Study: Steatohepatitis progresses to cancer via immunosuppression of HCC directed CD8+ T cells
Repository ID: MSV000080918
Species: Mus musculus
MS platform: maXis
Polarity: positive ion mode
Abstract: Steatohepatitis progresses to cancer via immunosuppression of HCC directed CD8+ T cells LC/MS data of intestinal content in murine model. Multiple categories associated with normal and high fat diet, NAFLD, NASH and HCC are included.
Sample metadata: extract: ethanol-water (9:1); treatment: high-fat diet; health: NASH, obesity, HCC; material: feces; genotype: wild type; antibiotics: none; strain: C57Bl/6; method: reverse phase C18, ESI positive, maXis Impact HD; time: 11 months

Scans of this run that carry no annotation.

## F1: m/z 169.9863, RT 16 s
#1 169.9856 = 100
#2 153.0390 = 3
#3 152.0737 = 2
#4 152.0314 = 18
#5 142.0331 = 2
#6 126.1019 = 5

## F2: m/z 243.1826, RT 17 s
#1 243.1833 = 12
#2 203.0524 = 7
#3 174.9394 = 3
#4 106.9515 = 4
#5 105.1131 = 5
#6 104.1078 = 100

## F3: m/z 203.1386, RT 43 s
#1 203.1364 = 73
#2 185.1154 = 6
#3 185.0964 = 10
#4 175.1185 = 16
#5 173.9877 = 14
#6 173.1313 = 9
#7 170.0997 = 9
#8 159.0949 = 7
#9 156.1210 = 7
#10 143.1164 = 16
#11 136.0724 = 11
#12 126.0581 = 10
#13 121.1047 = 6
#14 102.0427 = 7
#15 98.9776 = 13
#16 87.0998 = 14
#17 87.0582 = 8
#18 86.0979 = 100

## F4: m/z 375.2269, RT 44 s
#1 375.2304 = 100
#2 274.1209 = 5
#3 243.1426 = 9
#4 204.1214 = 5
#5 201.1226 = 29
#6 189.1249 = 8
#7 187.1097 = 12
#8 183.1158 = 10
#9 175.1165 = 7
#10 173.1259 = 8
#11 170.0952 = 5
#12 147.1115 = 18
#13 141.1040 = 6
#14 133.0610 = 7
#15 130.0862 = 6
#16 129.1034 = 13
#17 126.0912 = 8
#18 86.0995 = 5

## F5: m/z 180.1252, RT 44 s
#1 180.1254 = 88
#2 176.1943 = 11
#3 175.1185 = 44
#4 162.9921 = 9
#5 157.1347 = 56
#6 156.1073 = 9
#7 149.0997 = 10
#8 147.1136 = 28
#9 136.0751 = 12
#10 135.0676 = 13
#11 130.0877 = 17
#12 129.1034 = 37
#13 116.0719 = 39
#14 98.9772 = 12
#15 98.0646 = 9
#16 96.9760 = 10
#17 86.0979 = 100
#18 84.0818 = 13

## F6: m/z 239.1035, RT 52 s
#1 239.1064 = 98
#2 222.0696 = 15
#3 195.1213 = 10
#4 193.0968 = 32
#5 184.1254 = 11
#6 182.0825 = 58
#7 173.1268 = 31
#8 165.0514 = 9
#9 153.0710 = 10
#10 147.1113 = 20
#11 137.0778 = 16
#12 136.0757 = 100
#13 131.0771 = 11
#14 130.0901 = 11
#15 129.1018 = 20
#16 119.0485 = 12
#17 86.0978 = 24
#18 84.0828 = 13

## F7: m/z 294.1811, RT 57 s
#1 294.1789 = 100
#2 284.1659 = 11
#3 279.1014 = 31
#4 277.1569 = 11
#5 262.0701 = 16
#6 260.1013 = 10
#7 216.0688 = 18
#8 191.9694 = 11
#9 182.0844 = 10
#10 160.0312 = 10
#11 159.0274 = 14
#12 132.9598 = 10
#13 130.0909 = 29
#14 129.1019 = 27
#15 115.0934 = 10
#16 107.0481 = 11
#17 84.0820 = 60
#18 84.0467 = 14

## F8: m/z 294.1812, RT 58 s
#1 294.1814 = 100
#2 292.1635 = 13
#3 279.0966 = 16
#4 276.1123 = 20
#5 250.1418 = 19
#6 217.0809 = 14
#7 216.0651 = 22
#8 190.9954 = 15
#9 182.0885 = 17
#10 175.0898 = 21
#11 171.1039 = 13
#12 147.1128 = 13
#13 129.1043 = 20
#14 120.0790 = 14
#15 117.0692 = 12
#16 87.0559 = 12
#17 86.0970 = 15
#18 84.0815 = 16

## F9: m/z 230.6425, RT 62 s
#1 218.1470 = 19
#2 213.1264 = 19
#3 207.9771 = 16
#4 197.1298 = 16
#5 197.0947 = 18
#6 197.0426 = 17
#7 195.1143 = 17
#8 183.1063 = 17
#9 175.1201 = 32
#10 167.0875 = 25
#11 157.1310 = 36
#12 147.1100 = 25
#13 130.0875 = 69
#14 129.1012 = 56
#15 125.0355 = 17
#16 101.0712 = 24
#17 86.0990 = 100
#18 84.0817 = 36

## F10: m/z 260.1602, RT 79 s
#1 260.1590 = 60
#2 244.1387 = 8
#3 243.1350 = 80
#4 242.1502 = 100
#5 197.1287 = 25
#6 196.1454 = 4
#7 189.1246 = 8
#8 147.1142 = 5
#9 143.0822 = 21
#10 132.1029 = 11
#11 129.0691 = 4
#12 127.0495 = 4
#13 118.0877 = 4
#14 115.0865 = 6
#15 101.0716 = 5
#16 86.0975 = 15
#17 84.0452 = 15
#18 83.0617 = 5

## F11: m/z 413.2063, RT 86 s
#1 413.2046 = 83
#2 411.0760 = 7
#3 407.2032 = 6
#4 347.1871 = 7
#5 316.1515 = 8
#6 311.7374 = 5
#7 303.1895 = 5
#8 269.1123 = 9
#9 263.0753 = 5
#10 256.0353 = 5
#11 233.1450 = 8
#12 227.1022 = 9
#13 209.0951 = 9
#14 199.1068 = 16
#15 187.1075 = 100
#16 187.0758 = 6
#17 136.0751 = 6
#18 109.0217 = 5

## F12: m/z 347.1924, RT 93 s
#1 345.2057 = 38
#2 345.1595 = 24
#3 330.1726 = 55
#4 329.1802 = 100
#5 312.1617 = 44
#6 234.1058 = 31
#7 230.1147 = 72
#8 219.1311 = 86
#9 215.1366 = 27
#10 213.1635 = 30
#11 212.1028 = 36
#12 202.1160 = 36
#13 201.0844 = 34
#14 185.0917 = 38
#15 184.1061 = 43
#16 140.0692 = 39
#17 118.0878 = 62
#18 84.0450 = 51

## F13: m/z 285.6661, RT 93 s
#1 257.2461 = 30
#2 244.1613 = 51
#3 242.1409 = 15
#4 207.1330 = 24
#5 187.1096 = 100
#6 169.0983 = 41
#7 159.0755 = 79
#8 153.0399 = 52
#9 152.0539 = 27
#10 141.1038 = 15
#11 133.0494 = 26
#12 131.0828 = 76
#13 129.1006 = 24
#14 116.0692 = 23
#15 114.0537 = 16
#16 86.0978 = 18
#17 84.0819 = 17
#18 84.0464 = 15

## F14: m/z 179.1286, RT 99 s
#1 179.1289 = 93
#2 163.0186 = 3
#3 161.9680 = 3
#4 157.1213 = 5
#5 156.1326 = 3
#6 152.0855 = 3
#7 147.1136 = 15
#8 143.0696 = 3
#9 132.0952 = 4
#10 131.0895 = 3
#11 130.0871 = 21
#12 129.1018 = 11
#13 127.0943 = 4
#14 119.0476 = 11
#15 116.9868 = 4
#16 87.1025 = 7
#17 86.0976 = 100
#18 84.0817 = 18

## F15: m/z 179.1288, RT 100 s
#1 179.1287 = 94
#2 173.1366 = 2
#3 158.0214 = 3
#4 154.0741 = 3
#5 147.1143 = 16
#6 132.1042 = 3
#7 130.0868 = 7
#8 129.1013 = 5
#9 87.1012 = 7
#10 86.0978 = 100
#11 84.0821 = 8

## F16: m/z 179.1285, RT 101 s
#1 179.1276 = 100
#2 176.1215 = 5
#3 175.1201 = 6
#4 174.1034 = 5
#5 171.1061 = 10
#6 157.0153 = 4
#7 155.0541 = 4
#8 147.1119 = 30
#9 133.0659 = 4
#10 130.0885 = 8
#11 129.0992 = 10
#12 120.0818 = 4
#13 119.0466 = 5
#14 111.0926 = 4
#15 91.0538 = 3
#16 87.0974 = 7
#17 86.0980 = 77
#18 84.0814 = 21

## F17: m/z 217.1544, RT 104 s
#1 217.1527 = 100
#2 201.1264 = 9
#3 200.1267 = 75
#4 194.1105 = 6
#5 184.1006 = 6
#6 175.1153 = 15
#7 173.9850 = 9
#8 156.0716 = 8
#9 155.9738 = 13
#10 154.1243 = 15
#11 148.0861 = 7
#12 147.1157 = 10
#13 136.0771 = 38
#14 129.1058 = 15
#15 120.0817 = 12
#16 100.0753 = 10
#17 86.0976 = 9
#18 84.0455 = 10

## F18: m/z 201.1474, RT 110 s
#1 201.1474 = 50
#2 199.1804 = 7
#3 195.0277 = 3
#4 182.0783 = 3
#5 177.9826 = 3
#6 175.1197 = 51
#7 158.0983 = 4
#8 157.1353 = 3
#9 156.1130 = 3
#10 130.0970 = 4
#11 129.1053 = 9
#12 120.0825 = 3
#13 118.0922 = 3
#14 116.0709 = 4
#15 112.0868 = 3
#16 87.1006 = 7
#17 86.0971 = 100
#18 84.0833 = 7

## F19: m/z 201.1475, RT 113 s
#1 201.1475 = 76
#2 199.1780 = 3
#3 176.1261 = 3
#4 175.1190 = 38
#5 158.0929 = 8
#6 156.1125 = 5
#7 129.1044 = 3
#8 116.0706 = 6
#9 87.1003 = 3
#10 86.0978 = 100

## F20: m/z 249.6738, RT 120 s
#1 248.1079 = 5
#2 228.1774 = 5
#3 227.1747 = 39
#4 200.1844 = 11
#5 199.1800 = 93
#6 176.1210 = 2
#7 175.1191 = 32
#8 158.0931 = 4
#9 157.1056 = 2
#10 147.1138 = 3
#11 140.0818 = 2
#12 130.0959 = 3
#13 129.1023 = 3
#14 116.0718 = 7
#15 112.0886 = 2
#16 87.1010 = 6
#17 86.0975 = 100
#18 84.0836 = 2

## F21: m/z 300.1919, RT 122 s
#1 300.1903 = 100
#2 283.1661 = 8
#3 281.1554 = 7
#4 255.1434 = 8
#5 248.1611 = 10
#6 230.1569 = 9
#7 229.1545 = 93
#8 201.1227 = 8
#9 197.1292 = 10
#10 185.1678 = 7
#11 169.0971 = 34
#12 141.1039 = 26
#13 136.0732 = 10
#14 129.1019 = 15
#15 120.0792 = 13
#16 110.0736 = 13
#17 86.0977 = 64
#18 84.0826 = 22

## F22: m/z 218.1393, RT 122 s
#1 218.1366 = 67
#2 200.1144 = 8
#3 175.1211 = 23
#4 173.1365 = 8
#5 172.1307 = 17
#6 171.1228 = 6
#7 158.0872 = 11
#8 157.0689 = 6
#9 130.0880 = 7
#10 129.1020 = 9
#11 128.1024 = 7
#12 121.0859 = 20
#13 120.0818 = 100
#14 112.0685 = 8
#15 99.0532 = 6
#16 98.9756 = 8
#17 86.0976 = 22
#18 84.0823 = 6

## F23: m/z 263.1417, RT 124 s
#1 263.1410 = 82
#2 256.1735 = 4
#3 244.1611 = 3
#4 218.1432 = 4
#5 217.1398 = 3
#6 215.1378 = 3
#7 199.1806 = 3
#8 197.1281 = 4
#9 175.1135 = 3
#10 169.1326 = 4
#11 150.0593 = 16
#12 129.1012 = 9
#13 120.0820 = 15
#14 110.0732 = 3
#15 104.0555 = 3
#16 87.1011 = 3
#17 86.0977 = 100
#18 84.0818 = 7

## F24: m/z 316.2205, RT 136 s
#1 228.1824 = 9
#2 227.1742 = 70
#3 203.1395 = 27
#4 202.1249 = 7
#5 201.1235 = 71
#6 199.1803 = 46
#7 187.1086 = 37
#8 185.1630 = 6
#9 174.1327 = 10
#10 173.1285 = 100
#11 159.1134 = 40
#12 129.1010 = 10
#13 120.0818 = 11
#14 116.0714 = 11
#15 102.0927 = 17
#16 87.0582 = 6
#17 86.0976 = 74
#18 84.0820 = 8

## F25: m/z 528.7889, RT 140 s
#1 528.7883 = 100
#2 520.2816 = 23
#3 471.2211 = 14
#4 343.1585 = 20
#5 315.1995 = 13
#6 299.1699 = 14
#7 230.1478 = 36
#8 230.0773 = 72
#9 215.1381 = 12
#10 213.0533 = 14
#11 212.1423 = 12
#12 202.0810 = 24
#13 187.1078 = 93
#14 186.0860 = 11
#15 185.0568 = 19
#16 136.0757 = 18
#17 129.1021 = 80
#18 86.0975 = 37

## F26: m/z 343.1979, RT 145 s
#1 341.1994 = 19
#2 326.1656 = 53
#3 310.1468 = 23
#4 309.1478 = 37
#5 265.1184 = 23
#6 229.1535 = 59
#7 228.1300 = 17
#8 227.1758 = 49
#9 201.1232 = 22
#10 199.1817 = 33
#11 185.1292 = 24
#12 171.1150 = 23
#13 143.1143 = 28
#14 136.0766 = 26
#15 129.1034 = 40
#16 116.0721 = 51
#17 110.0720 = 22
#18 86.0978 = 100

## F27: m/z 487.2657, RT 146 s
#1 487.2690 = 100
#2 445.2295 = 12
#3 215.1405 = 18
#4 215.1041 = 29
#5 213.0875 = 19
#6 203.1071 = 12
#7 187.1094 = 18
#8 185.0896 = 17
#9 175.1212 = 12
#10 171.1147 = 19
#11 147.1104 = 13
#12 143.1179 = 13
#13 143.0826 = 13
#14 136.0748 = 15
#15 129.1017 = 47
#16 120.0798 = 16
#17 120.0650 = 15
#18 86.0977 = 33

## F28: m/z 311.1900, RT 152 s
#1 311.1906 = 15
#2 306.1554 = 7
#3 236.1210 = 7
#4 235.1185 = 42
#5 219.1278 = 5
#6 209.1022 = 12
#7 207.1226 = 9
#8 186.1288 = 6
#9 185.1279 = 49
#10 181.1077 = 6
#11 166.0624 = 12
#12 162.1043 = 5
#13 158.1367 = 9
#14 157.1340 = 100
#15 132.1012 = 3
#16 120.0828 = 4
#17 110.0717 = 17
#18 86.0976 = 49

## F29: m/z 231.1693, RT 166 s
#1 231.1691 = 77
#2 224.7679 = 5
#3 218.0995 = 7
#4 215.1128 = 17
#5 214.1505 = 3
#6 213.1545 = 5
#7 189.0712 = 3
#8 185.1358 = 6
#9 184.1724 = 3
#10 165.1243 = 3
#11 161.1378 = 4
#12 160.1346 = 100
#13 158.1443 = 10
#14 157.1338 = 22
#15 155.0492 = 4
#16 120.0817 = 3
#17 89.0035 = 4
#18 86.0974 = 23

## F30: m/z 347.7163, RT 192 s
#1 344.1714 = 16
#2 302.1625 = 11
#3 282.1695 = 35
#4 252.1519 = 6
#5 251.1514 = 49
#6 247.1523 = 11
#7 233.1478 = 7
#8 224.1592 = 5
#9 223.1550 = 37
#10 203.1372 = 29
#11 190.1074 = 4
#12 179.1407 = 4
#13 178.1343 = 22
#14 133.1051 = 6
#15 132.1019 = 100
#16 110.0720 = 34
#17 87.1010 = 7
#18 86.0975 = 100

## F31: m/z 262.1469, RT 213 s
#1 262.1470 = 100
#2 247.0454 = 5
#3 246.1184 = 5
#4 245.1478 = 7
#5 245.1280 = 7
#6 239.0579 = 7
#7 233.0117 = 5
#8 230.1423 = 6
#9 191.1477 = 6
#10 168.0409 = 7
#11 141.1340 = 6
#12 135.1166 = 6
#13 132.9951 = 6
#14 123.1168 = 11
#15 120.0199 = 6
#16 111.1222 = 7
#17 100.0759 = 6
#18 79.0549 = 5

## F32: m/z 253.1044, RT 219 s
#1 253.1032 = 100
#2 249.7863 = 10
#3 236.2161 = 6
#4 235.1328 = 11
#5 235.0931 = 11
#6 229.0983 = 8
#7 225.1116 = 12
#8 211.1263 = 7
#9 209.1138 = 6
#10 199.1092 = 6
#11 193.1226 = 6
#12 178.1202 = 10
#13 174.0699 = 9
#14 162.1138 = 7
#15 161.0987 = 12
#16 128.0644 = 10
#17 123.0802 = 8
#18 81.0703 = 6

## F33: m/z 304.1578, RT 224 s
#1 304.1555 = 100
#2 287.1772 = 16
#3 287.1429 = 12
#4 286.1500 = 11
#5 267.1135 = 13
#6 263.1117 = 12
#7 259.9023 = 12
#8 256.1255 = 12
#9 254.1563 = 13
#10 250.0951 = 13
#11 240.1441 = 22
#12 194.1305 = 12
#13 187.1171 = 15
#14 164.1242 = 16
#15 162.1036 = 11
#16 145.0984 = 11
#17 136.0605 = 14
#18 113.0576 = 20

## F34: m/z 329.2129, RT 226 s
#1 329.2145 = 100
#2 327.2278 = 23
#3 309.1933 = 25
#4 291.1973 = 39
#5 263.1783 = 23
#6 254.2036 = 29
#7 253.1930 = 33
#8 239.1710 = 33
#9 225.1651 = 22
#10 185.1333 = 22
#11 171.1199 = 22
#12 149.1344 = 35
#13 147.1160 = 23
#14 133.1015 = 34
#15 120.0843 = 21
#16 117.0700 = 26
#17 115.0553 = 22
#18 86.0960 = 37

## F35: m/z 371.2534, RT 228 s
#1 371.2550 = 43
#2 369.2308 = 100
#3 354.2375 = 10
#4 353.2475 = 30
#5 351.2235 = 10
#6 335.2284 = 11
#7 334.2079 = 11
#8 299.1955 = 13
#9 229.1626 = 13
#10 211.1455 = 10
#11 199.0974 = 12
#12 193.1581 = 10
#13 173.1348 = 11
#14 173.0955 = 13
#15 161.1350 = 10
#16 154.1193 = 13
#17 149.1344 = 9
#18 86.0986 = 19

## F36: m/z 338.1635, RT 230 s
#1 336.2926 = 14
#2 321.1651 = 16
#3 318.2184 = 17
#4 286.1785 = 13
#5 243.1329 = 17
#6 239.1604 = 18
#7 223.1680 = 100
#8 221.1521 = 29
#9 205.1583 = 16
#10 167.1066 = 21
#11 163.1495 = 13
#12 161.1318 = 22
#13 137.0597 = 19
#14 135.0782 = 14
#15 121.1000 = 25
#16 121.0333 = 16
#17 119.0859 = 15
#18 93.0717 = 14

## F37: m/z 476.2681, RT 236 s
#1 476.2675 = 29
#2 474.2480 = 7
#3 329.2186 = 11
#4 311.2058 = 3
#5 295.2222 = 3
#6 251.1227 = 3
#7 245.1036 = 5
#8 171.1222 = 2
#9 152.1087 = 2
#10 131.0517 = 4
#11 130.0498 = 100
#12 120.0813 = 2
#13 88.0409 = 2
#14 86.0981 = 2
#15 84.0453 = 9

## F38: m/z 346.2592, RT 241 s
#1 346.2620 = 100
#2 344.2393 = 11
#3 331.2284 = 15
#4 329.2300 = 25
#5 329.1727 = 12
#6 328.2458 = 13
#7 311.2211 = 12
#8 309.2137 = 14
#9 293.2111 = 29
#10 291.1912 = 18
#11 275.2006 = 18
#12 230.1147 = 24
#13 209.1215 = 15
#14 202.1225 = 13
#15 161.1316 = 11
#16 149.0942 = 13
#17 147.1211 = 15
#18 141.0928 = 12

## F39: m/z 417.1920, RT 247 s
#1 417.1908 = 100
#2 415.2868 = 19
#3 415.2092 = 25
#4 399.1807 = 30
#5 387.8957 = 14
#6 353.2285 = 22
#7 335.2210 = 45
#8 320.2257 = 21
#9 319.2229 = 90
#10 317.2031 = 25
#11 301.2151 = 31
#12 255.1604 = 15
#13 235.1214 = 14
#14 195.1003 = 14
#15 189.1276 = 15
#16 135.1227 = 14
#17 85.1043 = 14
#18 81.0727 = 16

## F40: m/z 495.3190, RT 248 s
#1 495.3131 = 10
#2 493.2763 = 13
#3 493.2359 = 8
#4 493.1899 = 6
#5 492.2509 = 7
#6 480.2846 = 11
#7 462.2607 = 7
#8 335.2262 = 6
#9 312.1900 = 16
#10 214.1298 = 15
#11 213.1236 = 100
#12 197.1257 = 7
#13 184.1326 = 6
#14 184.0739 = 12
#15 126.0251 = 9
#16 120.0837 = 8
#17 116.0718 = 12
#18 86.0972 = 7

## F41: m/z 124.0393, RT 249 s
#1 124.0397 = 100
#2 106.0263 = 4

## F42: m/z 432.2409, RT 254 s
#1 432.2411 = 100
#2 430.2862 = 21
#3 430.2297 = 50
#4 397.2166 = 17
#5 394.2035 = 20
#6 368.2238 = 18
#7 351.2146 = 33
#8 351.1838 = 24
#9 314.1387 = 18
#10 311.2207 = 21
#11 293.2093 = 85
#12 291.1924 = 21
#13 253.1143 = 17
#14 235.1012 = 18
#15 232.1071 = 25
#16 211.1350 = 25
#17 173.1150 = 19
#18 171.0801 = 25

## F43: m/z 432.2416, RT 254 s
#1 432.2434 = 100
#2 430.2854 = 17
#3 430.2245 = 50
#4 416.2461 = 42
#5 416.1476 = 14
#6 414.2253 = 27
#7 353.2277 = 18
#8 351.2126 = 27
#9 351.1808 = 26
#10 332.1709 = 14
#11 293.2090 = 48
#12 290.2095 = 14
#13 211.1318 = 19
#14 173.1202 = 13
#15 145.1029 = 17
#16 137.0984 = 17
#17 125.1023 = 15
#18 120.0718 = 13

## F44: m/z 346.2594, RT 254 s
#1 346.2572 = 100
#2 344.1853 = 11
#3 329.2171 = 14
#4 311.2169 = 12
#5 310.2246 = 14
#6 309.2073 = 14
#7 291.1950 = 18
#8 275.2002 = 14
#9 263.2006 = 17
#10 249.1493 = 12
#11 189.1286 = 11
#12 171.1172 = 23
#13 159.1206 = 14
#14 149.1301 = 12
#15 131.0774 = 12
#16 125.0959 = 13
#17 117.0714 = 14
#18 84.0823 = 13

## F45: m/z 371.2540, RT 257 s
#1 369.2235 = 100
#2 369.1830 = 27
#3 355.2608 = 38
#4 354.2407 = 22
#5 353.2583 = 55
#6 352.1840 = 21
#7 351.2124 = 29
#8 333.2033 = 41
#9 318.2107 = 22
#10 293.2123 = 27
#11 237.1639 = 18
#12 153.1311 = 26
#13 145.1040 = 16
#14 139.1148 = 23
#15 129.0750 = 16
#16 122.0279 = 19
#17 119.0834 = 16
#18 95.0863 = 16

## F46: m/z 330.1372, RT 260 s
#1 330.1376 = 100
#2 328.2270 = 17
#3 315.1997 = 12
#4 313.1703 = 16
#5 312.1307 = 32
#6 293.2080 = 20
#7 284.1310 = 25
#8 283.1696 = 9
#9 275.1981 = 18
#10 257.1574 = 11
#11 251.1418 = 10
#12 216.0367 = 10
#13 175.0809 = 10
#14 170.0543 = 10
#15 155.0757 = 10
#16 143.0583 = 11
#17 136.0598 = 11
#18 123.0854 = 10

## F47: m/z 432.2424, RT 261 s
#1 432.2413 = 100
#2 430.2170 = 9
#3 417.2499 = 8
#4 416.2423 = 12
#5 414.2294 = 9
#6 396.2287 = 8
#7 353.2373 = 10
#8 351.2112 = 10
#9 333.2041 = 10
#10 314.1392 = 13
#11 293.2090 = 14
#12 286.1131 = 8
#13 240.1054 = 11
#14 173.1140 = 7
#15 159.1141 = 8
#16 139.1117 = 10
#17 120.0815 = 7
#18 86.0986 = 9

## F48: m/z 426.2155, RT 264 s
#1 426.2108 = 15
#2 424.2340 = 5
#3 424.1945 = 5
#4 406.2665 = 10
#5 389.2634 = 6
#6 389.2263 = 5
#7 379.2538 = 5
#8 371.2596 = 12
#9 347.2627 = 11
#10 346.2565 = 100
#11 311.2229 = 14
#12 297.1350 = 7
#13 279.1223 = 8
#14 232.1535 = 7
#15 183.1137 = 7
#16 169.1016 = 6
#17 158.0219 = 5
#18 146.0259 = 5

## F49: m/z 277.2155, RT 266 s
#1 277.2130 = 100
#2 267.1304 = 13
#3 261.1531 = 11
#4 259.2011 = 16
#5 221.1401 = 12
#6 188.1144 = 12
#7 187.1179 = 12
#8 161.1323 = 19
#9 159.1157 = 13
#10 149.1317 = 17
#11 149.0936 = 15
#12 129.0685 = 11
#13 119.0860 = 21
#14 109.1006 = 14
#15 107.0881 = 12
#16 91.0533 = 29
#17 85.0654 = 16
#18 81.0720 = 18

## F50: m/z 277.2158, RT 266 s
#1 277.2146 = 100
#2 275.1945 = 8
#3 259.1241 = 7
#4 241.1131 = 6
#5 237.1340 = 8
#6 221.1559 = 11
#7 192.1136 = 6
#8 155.1086 = 9
#9 150.0558 = 6
#10 149.1319 = 13
#11 147.1184 = 12
#12 146.1031 = 6
#13 145.1015 = 6
#14 135.1174 = 9
#15 113.0987 = 6
#16 109.1000 = 8
#17 91.0548 = 6
#18 85.1011 = 6

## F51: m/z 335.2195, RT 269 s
#1 335.2190 = 100
#2 333.2323 = 8
#3 333.1958 = 11
#4 319.2293 = 9
#5 317.2098 = 11
#6 315.1999 = 11
#7 299.1956 = 16
#8 264.1720 = 8
#9 211.1362 = 10
#10 203.1071 = 9
#11 189.1670 = 17
#12 151.1134 = 8
#13 148.0784 = 7
#14 145.1015 = 9
#15 143.0854 = 9
#16 133.0649 = 10
#17 107.0472 = 10
#18 87.0453 = 11

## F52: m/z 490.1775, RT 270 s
#1 488.2326 = 11
#2 470.2545 = 12
#3 467.1547 = 60
#4 465.1426 = 18
#5 450.1432 = 15
#6 449.1533 = 54
#7 447.1411 = 14
#8 388.2095 = 14
#9 387.2000 = 24
#10 370.2009 = 26
#11 369.1953 = 100
#12 367.1805 = 14
#13 352.1884 = 13
#14 351.1854 = 96
#15 349.1739 = 12
#16 333.1715 = 17
#17 247.0846 = 11
#18 229.0793 = 27

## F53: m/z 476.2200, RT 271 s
#1 476.2211 = 29
#2 441.2525 = 10
#3 433.1544 = 12
#4 398.1871 = 11
#5 361.1550 = 64
#6 333.1615 = 35
#7 277.2118 = 10
#8 277.1344 = 12
#9 261.1360 = 10
#10 215.0933 = 16
#11 214.0904 = 100
#12 213.1232 = 21
#13 186.0943 = 41
#14 162.1076 = 10
#15 117.0377 = 78
#16 116.0746 = 15
#17 111.0463 = 11
#18 86.0991 = 21

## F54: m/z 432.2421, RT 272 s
#1 432.2423 = 100
#2 430.2310 = 15
#3 417.3344 = 8
#4 414.2289 = 24
#5 412.2185 = 6
#6 351.2160 = 8
#7 335.2261 = 5
#8 311.2274 = 8
#9 304.1202 = 11
#10 293.2133 = 10
#11 276.1282 = 5
#12 273.1877 = 6
#13 271.2057 = 5
#14 246.1162 = 6
#15 240.1049 = 14
#16 235.1351 = 6
#17 146.0257 = 17
#18 118.0865 = 6

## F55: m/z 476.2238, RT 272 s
#1 474.3094 = 9
#2 474.2424 = 13
#3 459.2682 = 9
#4 362.1501 = 9
#5 361.1565 = 48
#6 333.1629 = 12
#7 330.1988 = 10
#8 308.1907 = 9
#9 301.1886 = 9
#10 279.1261 = 11
#11 229.0781 = 15
#12 215.0944 = 12
#13 214.0886 = 100
#14 213.0913 = 9
#15 186.0954 = 24
#16 118.0380 = 10
#17 117.0364 = 69
#18 116.0687 = 16

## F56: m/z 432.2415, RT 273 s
#1 432.2415 = 100
#2 430.2233 = 23
#3 416.2449 = 7
#4 414.2289 = 14
#5 413.3029 = 4
#6 412.2220 = 5
#7 368.2183 = 5
#8 351.2184 = 6
#9 335.2142 = 9
#10 333.2025 = 6
#11 311.2244 = 6
#12 293.2101 = 8
#13 291.1967 = 11
#14 286.1112 = 5
#15 258.1180 = 7
#16 235.1319 = 5
#17 171.1094 = 4
#18 146.0268 = 6

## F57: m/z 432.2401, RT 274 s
#1 432.2401 = 100
#2 430.2277 = 23
#3 416.2436 = 17
#4 414.2242 = 15
#5 413.3106 = 10
#6 412.2137 = 10
#7 398.2353 = 9
#8 335.2184 = 38
#9 317.2080 = 15
#10 311.2156 = 12
#11 304.1186 = 12
#12 300.1269 = 15
#13 293.2083 = 14
#14 258.1103 = 8
#15 255.2140 = 10
#16 228.1075 = 8
#17 146.0250 = 9
#18 133.1007 = 12

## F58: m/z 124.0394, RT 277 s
#1 124.0404 = 100
#2 90.9535 = 8

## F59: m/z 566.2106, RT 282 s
#1 546.2132 = 14
#2 545.2109 = 61
#3 544.1992 = 17
#4 543.1915 = 100
#5 527.1963 = 53
#6 526.1866 = 7
#7 525.1832 = 34
#8 448.2120 = 8
#9 447.2377 = 8
#10 446.2339 = 14
#11 445.2260 = 28
#12 429.2338 = 8
#13 428.2151 = 14
#14 427.2164 = 36
#15 411.2215 = 22
#16 409.2010 = 19
#17 394.2145 = 7
#18 393.2114 = 20

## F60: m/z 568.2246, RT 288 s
#1 547.2048 = 9
#2 546.2147 = 20
#3 545.2098 = 100
#4 529.1984 = 8
#5 528.2043 = 25
#6 527.1997 = 64
#7 510.1945 = 5
#8 509.1851 = 10
#9 491.1785 = 10
#10 465.2534 = 9
#11 448.2445 = 6
#12 447.2437 = 15
#13 430.2369 = 10
#14 429.2316 = 26
#15 412.2279 = 13
#16 411.2203 = 54
#17 394.2133 = 7
#18 393.2097 = 19

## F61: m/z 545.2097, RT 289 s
#1 545.2084 = 100
#2 543.1721 = 40
#3 542.1581 = 27
#4 528.2007 = 31
#5 527.1963 = 45
#6 509.1978 = 19
#7 491.1764 = 28
#8 465.2521 = 28
#9 451.3131 = 28
#10 447.2536 = 23
#11 429.2267 = 39
#12 411.2160 = 26
#13 409.1788 = 26
#14 394.2126 = 17
#15 374.2795 = 27
#16 373.2661 = 59
#17 355.2629 = 72
#18 129.1005 = 17

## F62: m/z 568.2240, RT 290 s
#1 547.2072 = 11
#2 546.2133 = 24
#3 545.2098 = 100
#4 529.1951 = 4
#5 528.2020 = 16
#6 527.1999 = 51
#7 509.1873 = 9
#8 491.1788 = 4
#9 465.2533 = 4
#10 448.2424 = 5
#11 447.2409 = 20
#12 430.2371 = 6
#13 429.2325 = 19
#14 412.2231 = 6
#15 411.2208 = 31
#16 394.2144 = 7
#17 393.2097 = 17
#18 355.2653 = 3

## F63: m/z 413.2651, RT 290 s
#1 413.2649 = 100
#2 411.2717 = 8
#3 411.2367 = 7
#4 396.1896 = 5
#5 377.2394 = 6
#6 375.2036 = 4
#7 317.2023 = 8
#8 297.1975 = 5
#9 293.2092 = 4
#10 262.1767 = 4
#11 202.1550 = 4
#12 178.8201 = 4
#13 161.0644 = 5
#14 159.1162 = 5
#15 149.0959 = 5
#16 139.1111 = 4
#17 117.0709 = 5
#18 86.0981 = 6

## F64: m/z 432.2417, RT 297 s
#1 432.2423 = 100
#2 430.2267 = 74
#3 416.2428 = 15
#4 414.2359 = 26
#5 353.2558 = 15
#6 314.1412 = 16
#7 311.2224 = 29
#8 295.2253 = 45
#9 294.2164 = 18
#10 293.2093 = 37
#11 279.2319 = 17
#12 211.1329 = 35
#13 193.1236 = 16
#14 182.0992 = 12
#15 161.1345 = 12
#16 156.0791 = 17
#17 155.1061 = 12
#18 146.0271 = 49

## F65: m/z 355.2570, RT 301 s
#1 353.2286 = 100
#2 337.2488 = 6
#3 335.1967 = 7
#4 301.2209 = 9
#5 213.1633 = 10
#6 193.1256 = 6
#7 185.1321 = 7
#8 177.1252 = 6
#9 164.1698 = 6
#10 161.1303 = 6
#11 159.1188 = 12
#12 157.0995 = 7
#13 145.1051 = 9
#14 133.1030 = 11
#15 121.0680 = 9
#16 119.0841 = 10
#17 99.0788 = 7
#18 95.0837 = 7

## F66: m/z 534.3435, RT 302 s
#1 534.3406 = 90
#2 532.2983 = 7
#3 531.3503 = 9
#4 531.3152 = 10
#5 515.2896 = 7
#6 513.2928 = 5
#7 511.2598 = 17
#8 496.3319 = 5
#9 363.2400 = 27
#10 362.2315 = 100
#11 344.2230 = 21
#12 326.2103 = 6
#13 316.2303 = 5
#14 295.1382 = 5
#15 293.2125 = 7
#16 275.2011 = 5
#17 221.1452 = 6
#18 142.9395 = 9

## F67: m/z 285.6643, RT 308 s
#1 273.1552 = 13
#2 272.1580 = 50
#3 263.1552 = 32
#4 260.1418 = 43
#5 252.1451 = 14
#6 251.1423 = 24
#7 242.1350 = 97
#8 236.1373 = 15
#9 233.1291 = 100
#10 233.0583 = 15
#11 224.1245 = 99
#12 218.1290 = 27
#13 215.1219 = 85
#14 214.1124 = 12
#15 206.1148 = 53
#16 189.0807 = 18
#17 159.1157 = 20
#18 130.0535 = 13

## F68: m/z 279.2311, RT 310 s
#1 279.2298 = 100
#2 277.2182 = 13
#3 277.1421 = 8
#4 264.1383 = 7
#5 261.2221 = 8
#6 253.1588 = 8
#7 251.1332 = 10
#8 243.2089 = 8
#9 235.1658 = 7
#10 226.1366 = 9
#11 210.1559 = 9
#12 179.1083 = 7
#13 167.1039 = 7
#14 164.0760 = 8
#15 151.1469 = 12
#16 147.1212 = 7
#17 109.1030 = 9
#18 95.0849 = 11

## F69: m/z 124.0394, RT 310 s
#1 124.0402 = 100
#2 113.9718 = 7

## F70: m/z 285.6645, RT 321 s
#1 274.1555 = 46
#2 273.1469 = 10
#3 272.1553 = 69
#4 263.1524 = 29
#5 260.1433 = 13
#6 254.1451 = 47
#7 251.1432 = 22
#8 245.1396 = 15
#9 242.1336 = 19
#10 233.1285 = 62
#11 225.1244 = 13
#12 224.1250 = 100
#13 215.1195 = 84
#14 206.1150 = 38
#15 197.1145 = 10
#16 187.0836 = 7
#17 183.0870 = 11
#18 173.1354 = 7

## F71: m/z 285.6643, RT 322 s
#1 274.1550 = 21
#2 272.1524 = 32
#3 268.0056 = 9
#4 267.1740 = 9
#5 263.1476 = 50
#6 263.0690 = 10
#7 260.1460 = 24
#8 254.1501 = 27
#9 242.1349 = 29
#10 233.1320 = 60
#11 224.1253 = 100
#12 215.1179 = 45
#13 206.1148 = 31
#14 202.1118 = 14
#15 185.1293 = 9
#16 182.1006 = 10
#17 159.1166 = 10
#18 81.0736 = 8

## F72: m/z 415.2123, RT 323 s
#1 415.2080 = 100
#2 413.2342 = 15
#3 395.2867 = 7
#4 380.1877 = 11
#5 355.2614 = 7
#6 324.1945 = 11
#7 280.1595 = 10
#8 279.2304 = 9
#9 279.1527 = 10
#10 277.2126 = 9
#11 230.1212 = 15
#12 224.1040 = 7
#13 215.1403 = 7
#14 199.1468 = 7
#15 161.1360 = 14
#16 159.0416 = 7
#17 139.0360 = 6
#18 125.1016 = 7

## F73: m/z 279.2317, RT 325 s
#1 279.2302 = 100
#2 261.1772 = 12
#3 249.1547 = 13
#4 231.1703 = 8
#5 172.1276 = 13
#6 159.0854 = 12
#7 152.1574 = 9
#8 151.1520 = 8
#9 143.1145 = 8
#10 137.1358 = 11
#11 135.1002 = 8
#12 133.0561 = 8
#13 123.1141 = 14
#14 111.1154 = 15
#15 105.0690 = 10
#16 98.1059 = 8
#17 95.0881 = 22
#18 81.0722 = 12

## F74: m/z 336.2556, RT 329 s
#1 336.2520 = 100
#2 334.2083 = 31
#3 318.2143 = 12
#4 317.2080 = 14
#5 317.1809 = 13
#6 308.2236 = 16
#7 306.1779 = 12
#8 301.2174 = 17
#9 301.1158 = 14
#10 299.1993 = 12
#11 291.1955 = 12
#12 290.2131 = 13
#13 273.1835 = 29
#14 260.2111 = 11
#15 192.1428 = 15
#16 145.0688 = 10
#17 122.1012 = 12
#18 119.0173 = 10
